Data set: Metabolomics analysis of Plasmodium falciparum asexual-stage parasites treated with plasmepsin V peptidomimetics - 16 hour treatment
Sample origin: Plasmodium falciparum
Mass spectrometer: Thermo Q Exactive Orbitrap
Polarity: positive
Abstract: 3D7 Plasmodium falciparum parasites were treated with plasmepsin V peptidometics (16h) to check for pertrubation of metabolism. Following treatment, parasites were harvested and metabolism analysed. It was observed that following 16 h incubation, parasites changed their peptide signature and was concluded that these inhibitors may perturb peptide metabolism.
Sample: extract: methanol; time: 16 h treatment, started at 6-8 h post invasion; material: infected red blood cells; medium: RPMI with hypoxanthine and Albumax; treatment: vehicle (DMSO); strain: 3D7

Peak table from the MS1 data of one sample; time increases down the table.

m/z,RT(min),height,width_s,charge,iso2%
413.288,13.73,1.7e5,22,-,-
117.054,13.73,8.3e4,19,-,-
183.021,13.73,7.8e4,13,-,-
104.107,13.73,7.5e4,7,-,-
787.666,13.73,7.4e4,24,-,-
280.092,13.73,6.2e4,9,-,-
168.069,13.73,5.6e4,10,-,-
112.047,13.73,3.6e4,10,-,-
183.069,13.75,2.5e5,19,-,-
179.055,13.75,2.5e5,14,-,-
284.079,13.75,2.3e5,24,-,-
352.117,13.75,2.1e5,24,-,-
99.044,13.75,2.1e5,11,-,-
118.122,13.75,1.4e5,62,-,-
161.096,13.75,1.4e5,87,-,-
87.044,13.75,1.1e5,19,-,-
475.324,13.75,8.6e4,8,-,-
194.084,13.75,8.4e4,15,-,-
401.125,13.75,7.2e4,9,-,-
392.286,13.75,6.9e4,5,-,-
146.081,13.75,6.1e4,13,-,-
133.049,13.75,3.8e4,15,-,-
332.090,13.76,2.9e5,30,1,-
204.087,13.76,5.0e4,16,-,-
203.049,13.78,6.3e4,9,-,-
183.149,13.78,5.5e4,8,-,-
738.949,13.78,4.6e4,5,-,-
128.070,13.80,5.6e4,15,-,-
183.025,13.80,4.2e4,5,-,-
235.021,13.81,1.5e5,19,-,-
362.075,13.81,1.4e5,14,-,-
183.114,13.81,1.3e5,9,-,-
212.129,13.81,9.1e4,7,-,-
183.054,13.81,7.3e4,7,-,-
340.327,13.81,5.9e4,8,-,-
750.928,13.81,5.8e4,9,-,-
237.063,13.83,1.5e5,12,-,-
177.091,13.83,5.1e4,11,-,-
174.076,13.83,5.0e4,12,-,-
344.065,13.84,3.4e5,13,1,-
